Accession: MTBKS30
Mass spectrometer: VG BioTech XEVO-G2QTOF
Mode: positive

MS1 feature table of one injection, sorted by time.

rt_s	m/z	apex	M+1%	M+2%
661	202.181	3.7e2	-	-
661	128.106	5.4e2	-	-
661	153.125	3.2e2	-	-
662	415.286	2.9e2	-	-
662	202.177	3.0e2	-	-
662	282.254	4.6e2	-	-
662	226.176	3.6e2	-	-
662	356.352	6.6e2	31	-
662	482.406	3.4e2	-	-
662	112.017	4.1e2	-	-
662	279.097	3.2e2	-	-
663	340.355	3.5e2	-	-
663	391.281	3.4e2	-	-
663	202.182	3.0e2	-	-
663	315.254	4.6e2	-	-
663	251.194	3.2e2	-	-
663	279.232	5.2e2	-	-
663	563.193	3.5e2	-	-
663	136.021	4.0e2	-	-
663	459.310	3.0e2	-	-
663	268.086	2.9e2	-	-
663	153.136	4.4e2	-	-
663	240.162	7.6e2	-	-
664	295.226	4.6e2	-	-
664	207.159	3.4e2	-	-
664	611.325	4.0e2	-	-
664	146.980	7.4e2	-	-
664	297.240	3.8e2	-	-
664	255.233	3.4e2	-	-
664	100.076	4.8e2	-	-
665	268.271	4.6e2	-	-
665	297.247	3.1e2	-	-
665	271.284	5.7e2	-	-
665	611.312	5.0e2	-	-
665	233.077	3.3e2	-	-
665	279.231	4.6e2	-	-
665	289.141	3.1e2	-	-
665	191.960	2.9e2	-	-
666	226.182	4.4e2	-	-
666	609.301	3.5e2	-	-
666	409.206	2.9e2	-	-
666	142.098	3.5e2	-	-
666	622.275	6.1e2	-	-
666	354.410	2.9e2	-	-
666	284.293	6.0e2	-	-
666	200.163	3.1e2	-	-
666	187.126	4.0e2	-	-
667	170.095	4.0e2	-	-
667	391.283	3.6e2	-	-
667	124.087	7.4e2	-	-
667	284.290	4.3e2	-	-
667	143.124	3.4e2	-	-
667	112.017	3.3e2	-	-
667	235.181	5.0e2	-	-
667	254.159	3.1e2	-	-
667	371.104	3.8e2	-	-
667	142.095	3.6e2	-	-
667	254.156	3.3e2	-	-
667	621.282	5.0e2	-	-
668	354.335	4.7e2	-	-
668	251.187	3.0e2	-	-
668	112.087	3.0e2	-	-
668	349.178	3.2e2	-	-
668	245.109	2.9e2	-	-
668	354.412	3.3e2	-	-
668	235.183	5.7e2	-	-
668	267.272	6.7e2	-	-
668	336.325	4.0e2	-	-
668	367.184	3.2e2	-	-
668	153.136	5.9e2	-	-
669	226.185	3.6e2	-	-
669	226.172	3.2e2	-	-
669	207.163	4.4e2	-	-
669	236.145	3.6e2	-	-
669	283.259	7.7e2	-	-
669	279.093	3.4e2	-	-
669	295.226	3.6e2	-	-
670	111.022	5.2e2	-	-
670	226.179	4.8e2	-	-
670	202.181	6.4e2	-	-
670	338.344	5.8e2	-	-
670	279.234	3.8e2	-	-
670	200.162	3.1e2	-	-
670	270.281	4.6e2	-	-
670	279.096	2.9e2	-	-
670	207.160	4.9e2	-	-
670	158.117	6.4e2	-	-
670	283.263	5.2e2	-	-
670	236.140	3.1e2	-	-
670	267.266	4.1e2	-	-
670	593.289	7.1e2	-	-
670	124.089	5.0e2	-	-
670	281.245	3.7e2	-	-
671	354.407	2.9e2	-	-
671	592.264	4.6e2	-	-
671	235.132	3.0e2	-	-
671	338.349	3.1e2	-	-
671	272.287	4.1e2	-	-
671	349.177	3.3e2	-	-
671	235.178	4.1e2	-	-
671	149.022	3.5e2	-	-
671	254.153	3.2e2	-	-
672	153.141	4.9e2	-	-
672	158.119	5.3e2	-	-
672	338.340	3.9e2	-	-
672	584.476	3.3e2	-	-
672	170.097	3.6e2	-	-
672	142.098	3.5e2	-	-
672	272.281	5.9e2	-	-
672	226.177	4.8e2	-	-
672	158.117	4.1e2	-	-
672	235.181	3.5e2	-	-
673	592.272	3.0e2	-	-
673	256.269	3.0e2	-	-
673	245.115	4.6e2	-	-
673	599.403	4.4e2	-	-
673	100.075	3.5e2	-	-
673	181.122	6.1e2	-	-
673	473.327	3.0e2	-	-
673	501.101	4.0e2	-	-
673	281.254	3.6e2	-	-
674	187.125	4.0e2	-	-
674	254.153	3.1e2	-	-
674	171.152	6.2e2	-	-
674	158.122	2.9e2	-	-
674	354.405	3.1e2	-	-
674	130.158	4.8e2	-	-
674	181.125	3.7e2	-	-
674	283.263	4.0e2	-	-
675	338.344	5.0e2	-	-
675	207.160	3.7e2	-	-
675	289.141	3.1e2	-	-
675	271.265	4.3e2	-	-
675	158.118	6.3e2	-	-
675	225.176	3.8e2	-	-
675	226.171	3.6e2	-	-
675	338.334	7.3e2	-	-
675	111.021	4.9e2	-	-
675	289.149	3.0e2	-	-
675	104.107	6.8e2	-	-
675	254.155	4.0e2	-	-
676	339.340	3.8e2	-	-
676	281.243	3.8e2	-	-
676	384.336	3.3e2	-	-
676	171.145	5.2e2	-	-
676	124.087	6.8e2	-	-
676	143.128	4.9e2	-	-
676	207.162	4.0e2	-	-
676	254.159	3.9e2	-	-
677	207.157	3.6e2	-	-
677	142.100	3.2e2	-	-
677	149.022	3.1e2	-	-
677	245.116	4.5e2	-	-
677	142.097	3.6e2	-	-
677	295.227	3.1e2	-	-
677	202.181	6.4e2	16	-
677	271.277	3.9e2	-	-
677	385.351	3.9e2	-	-
677	143.126	4.2e2	-	-
677	423.314	3.6e2	-	-
677	226.178	4.4e2	-	-
678	236.145	3.0e2	-	-
678	153.139	6.4e2	-	-
678	349.175	3.0e2	-	-
678	423.308	4.2e2	-	-
678	181.122	3.2e2	-	-
679	289.144	4.1e2	-	-
679	187.128	3.1e2	-	-
679	235.181	4.6e2	-	-
679	335.199	3.1e2	-	-
679	153.137	5.9e2	-	-
679	149.023	3.3e2	-	-
679	236.143	5.4e2	-	-
679	271.278	3.9e2	-	-
679	351.194	3.5e2	-	-
679	339.340	6.6e2	-	-
679	143.123	3.8e2	-	-
680	136.023	3.1e2	-	-
680	100.076	3.7e2	-	-
680	384.334	3.6e2	-	-
680	525.227	3.7e2	-	-
680	279.095	3.1e2	32	-
680	236.142	3.0e2	-	-
680	349.174	3.3e2	-	-
680	367.186	3.2e2	-	-
680	245.115	5.6e2	-	-
681	283.263	3.6e2	-	-
681	226.180	6.2e2	-	-
681	170.097	4.1e2	-	-
681	235.185	3.4e2	-	-
681	422.303	7.2e2	-	-
681	349.181	3.8e2	-	-
681	234.962	3.2e2	-	-
681	289.141	4.1e2	-	-
681	254.154	4.7e2	-	-
681	236.149	2.9e2	-	-
682	245.113	5.5e2	-	-
682	226.178	4.9e2	-	-
682	146.980	6.5e2	-	-
682	171.149	6.9e2	-	-
